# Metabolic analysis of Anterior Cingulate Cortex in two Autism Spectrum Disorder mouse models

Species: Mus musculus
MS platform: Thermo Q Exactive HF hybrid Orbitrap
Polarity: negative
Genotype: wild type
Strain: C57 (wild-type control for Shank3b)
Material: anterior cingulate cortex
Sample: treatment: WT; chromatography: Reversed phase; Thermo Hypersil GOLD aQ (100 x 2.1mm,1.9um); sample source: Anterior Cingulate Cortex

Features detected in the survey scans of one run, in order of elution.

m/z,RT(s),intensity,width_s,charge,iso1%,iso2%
116.9290,4,6.0e5,2,-,-,-
141.0174,4,3.6e5,2,-,-,-
162.8939,4,3.2e5,3,-,-,-
115.9211,4,2.6e5,2,-,-,-
159.8943,4,2.2e5,3,-,-,-
160.8932,4,2.2e5,3,-,-,-
156.8953,4,2.0e5,3,-,-,-
159.0111,9,1.2e5,5,-,-,-
101.0055,9,1.1e5,6,-,-,-
145.0319,11,1.4e5,4,1,5,-
195.0323,12,1.4e5,2,-,-,-
161.8946,12,1.1e6,2,-,-,-
164.8960,12,1.1e6,2,-,-,-
158.8938,12,9.7e5,3,-,-,-
161.8866,12,2.0e5,1,-,-,-
154.9479,12,2.0e5,1,-,-,-
220.8999,12,1.3e5,1,-,-,-
178.8889,12,1.2e5,1,-,-,-
101.0612,12,1.1e6,2,1,5,-
116.9215,12,7.2e5,2,-,-,-
132.9240,12,7.1e5,1,-,-,-
117.9292,12,3.9e5,1,-,-,-
121.0300,12,1.8e5,2,-,-,-
114.9346,12,1.6e5,1,-,-,-
112.0520,12,1.1e5,2,-,-,-
157.1239,12,1.1e5,2,-,-,-
115.0769,12,1.0e5,2,-,-,-
162.8941,15,9.3e5,1,-,-,-
160.8933,15,6.5e5,2,-,-,-
159.8945,15,6.0e5,2,-,-,-
156.8954,15,5.6e5,2,-,-,-
161.8946,15,3.5e5,2,-,-,-
158.8938,15,3.4e5,2,-,-,-
141.0176,15,3.4e5,2,-,-,-
117.9292,15,1.7e5,1,-,-,-
132.9240,15,1.6e5,1,-,-,-
159.8945,19,8.7e5,1,-,-,-
156.8954,19,8.1e5,1,-,-,-
164.8960,19,5.0e5,1,-,-,-
161.8946,19,5.0e5,1,-,-,-
115.9212,19,5.0e5,1,-,-,-
158.8937,19,4.7e5,1,-,-,-
117.9292,19,1.5e5,1,-,-,-
162.8941,21,1.1e6,1,-,-,-
159.8945,21,6.8e5,1,-,-,-
156.8954,21,6.2e5,1,-,-,-
164.8961,21,4.1e5,1,-,-,-
161.8947,21,3.8e5,2,-,-,-
141.0176,21,2.9e5,1,-,-,-
117.9292,21,1.9e5,1,-,-,-
132.9240,21,1.6e5,1,-,-,-
159.8945,23,7.6e5,1,-,-,-
156.8955,23,7.3e5,1,-,-,-
164.8961,23,4.5e5,1,-,-,-
161.8947,23,4.5e5,2,-,-,-
115.9212,23,4.4e5,1,-,-,-
158.8938,23,4.2e5,3,-,-,-
117.9292,23,1.5e5,1,-,-,-
162.8941,26,7.4e5,1,-,-,-
160.8933,26,5.0e5,1,-,-,-
159.8945,26,4.9e5,1,-,-,-
156.8954,26,4.4e5,1,-,-,-
161.8947,26,2.9e5,1,-,-,-
164.8961,26,2.9e5,3,-,-,-
141.0176,26,2.8e5,1,-,-,-
117.9292,26,2.5e5,1,-,-,-
132.9240,26,1.9e5,1,-,-,-
200.9042,31,6.7e5,2,-,-,-
178.8889,31,2.2e5,2,-,-,-
176.8882,31,1.4e5,2,-,-,-
175.8894,31,1.2e5,2,-,-,-
142.9254,31,8.8e5,2,-,-,-
218.0317,31,4.8e5,1,-,-,-
118.9247,31,4.1e5,2,-,-,-
204.9429,31,3.1e5,2,-,-,-
141.9291,31,1.9e5,2,-,-,-
195.0323,31,1.4e5,3,-,-,-
176.9096,31,1.1e5,2,-,-,-
106.9189,32,8.8e5,1,-,-,-
176.9505,32,5.8e5,2,-,-,-
218.9589,32,5.8e5,1,-,-,-
107.9267,32,5.3e5,2,-,-,-
222.9556,32,4.0e5,7,-,-,-
176.9709,32,3.2e5,26,-,-,-
100.9263,32,3.0e5,1,-,-,-
276.8335,32,2.8e5,2,-,-,-
279.8328,32,2.4e5,2,-,-,-
114.9345,32,2.2e5,2,-,-,-
277.8318,32,2.2e5,2,-,-,-
132.9239,32,1.0e6,1,-,-,-
113.9267,32,7.1e5,1,-,-,-
345.8813,32,6.3e5,1,-,-,-
347.8773,32,4.4e5,2,-,-,-
117.9196,32,4.2e5,2,-,-,-
259.9998,32,3.9e5,1,-,-,-
431.8894,32,3.6e5,2,-,-,-
101.9246,32,2.0e5,4,-,-,-
130.0177,32,1.6e5,1,-,-,-
149.0246,32,1.5e5,2,-,-,-
163.9532,32,1.0e5,8,-,-,-
470.8831,33,1.9e5,3,-,-,-
341.8942,33,1.5e5,6,-,-,-
385.8996,33,1.2e5,2,-,-,-
342.8917,33,1.0e5,5,-,-,-
449.8992,33,9.8e5,3,-,-,-
233.8678,33,7.0e5,4,-,-,-
117.9292,33,5.8e5,26,-,-,-
446.9056,33,5.4e5,4,-,-,-
544.8902,33,5.2e5,3,-,-,-
649.8102,33,4.9e5,3,-,-,-
410.8280,33,4.5e5,3,-,-,-
211.9290,33,4.4e5,3,-,-,-
409.8300,33,3.9e5,3,-,-,-
232.8701,33,3.5e5,4,-,-,-
473.8470,33,3.4e5,3,-,-,-
217.0036,33,3.3e5,35,-,-,-
433.8872,33,3.2e5,4,-,-,-
406.8904,33,3.0e5,4,-,-,-
270.9429,33,2.6e5,3,-,-,-
167.9300,33,2.4e5,8,-,-,-
405.8926,33,2.4e5,4,-,-,-
161.9360,33,2.4e5,34,-,-,-
353.9443,33,2.3e5,3,-,-,-
169.9092,33,2.2e5,7,-,-,-
210.9219,33,2.0e5,3,-,-,-
344.8976,33,1.8e5,3,-,-,-
210.9319,33,1.3e5,12,-,-,-
435.8831,33,1.3e5,5,-,-,-
213.9270,33,1.3e5,5,-,-,-
245.9843,33,1.3e5,35,-,-,-
469.8852,33,1.2e5,2,-,-,-
151.8986,33,1.1e5,3,-,-,-
311.9204,33,1.1e5,5,-,-,-
550.8262,33,1.0e5,5,-,-,-
454.7939,33,1.0e5,3,-,-,-
229.9306,34,3.6e5,31,-,-,-
434.8854,34,2.1e5,4,-,-,-
272.9399,34,1.0e5,7,-,-,-
277.8316,34,9.9e4,8,-,-,-
156.8953,35,5.3e5,24,-,-,-
129.0926,35,1.6e5,37,-,-,-
184.8963,35,1.5e5,11,-,-,-
285.8887,35,1.2e5,36,-,-,-
146.0253,37,8.7e5,23,-,-,-
289.8972,37,9.4e4,31,-,-,-
236.0351,40,1.8e5,1,-,-,-
235.0369,40,1.1e5,2,-,-,-
204.0307,42,6.3e5,39,-,-,-
112.0521,47,5.8e5,21,-,-,-
171.0206,47,2.5e5,45,-,-,-
171.1396,47,1.5e5,38,-,-,-
101.0612,48,1.1e6,26,-,-,-
236.0428,49,2.3e5,2,-,-,-
236.0368,51,2.7e5,5,-,-,-
281.2493,52,5.9e5,735,-,-,-
236.0387,56,2.9e5,3,-,-,-
235.0403,56,1.7e5,3,-,-,-
236.0430,58,1.8e5,2,-,-,-
235.0447,58,1.1e5,2,-,-,-
203.0237,58,1.0e5,26,-,-,-
287.9951,60,2.2e5,36,-,-,-
223.0831,60,1.2e5,34,1,11,-
201.0260,60,6.7e5,32,-,-,-
236.0426,60,2.4e5,3,-,-,-
235.9113,60,2.4e5,5,-,-,-
234.9139,60,1.4e5,7,-,-,-
235.9072,61,2.9e5,11,1,17,-
235.0427,61,1.6e5,8,-,-,-
235.9047,61,1.5e5,2,-,-,-
234.9904,61,1.1e5,6,-,-,-
320.0632,61,3.5e5,4,1,16,-
234.9098,61,1.7e5,10,-,-,-
302.0526,62,2.8e5,4,1,14,-
185.1551,62,1.0e5,34,-,-,-
404.1324,63,2.1e5,4,1,20,-
394.9095,64,8.8e5,4,-,-,-
117.9292,64,7.6e5,10,1,7,4
360.9717,64,4.4e5,4,-,-,-
114.9345,64,2.9e5,24,-,-,-
162.9315,64,1.7e5,36,-,-,-
118.9273,64,1.7e5,35,-,-,-
511.8486,64,1.4e5,4,-,-,-
235.0388,64,1.3e5,7,-,-,-
240.9095,64,1.2e5,4,-,-,-
512.8464,64,1.2e5,4,1,41,-
238.8708,64,1.0e5,5,-,-,-
399.0110,64,9.5e5,4,1,9,6
238.9133,64,6.7e5,4,-,-,-
360.0019,64,5.4e5,4,1,12,-
159.9397,64,5.1e5,35,-,-,-
396.9042,64,3.2e5,4,1,15,14
308.9788,64,3.0e5,4,-,-,-
316.8910,64,2.1e5,3,-,-,-
325.0664,64,2.1e5,4,-,-,-
455.9291,64,1.9e5,4,1,26,-
195.9063,64,1.7e5,4,-,-,-
237.9170,64,1.6e5,3,-,-,-
240.8714,64,1.5e5,4,-,-,-
320.9792,64,1.5e5,4,-,-,-
497.0669,64,1.3e5,4,-,-,-
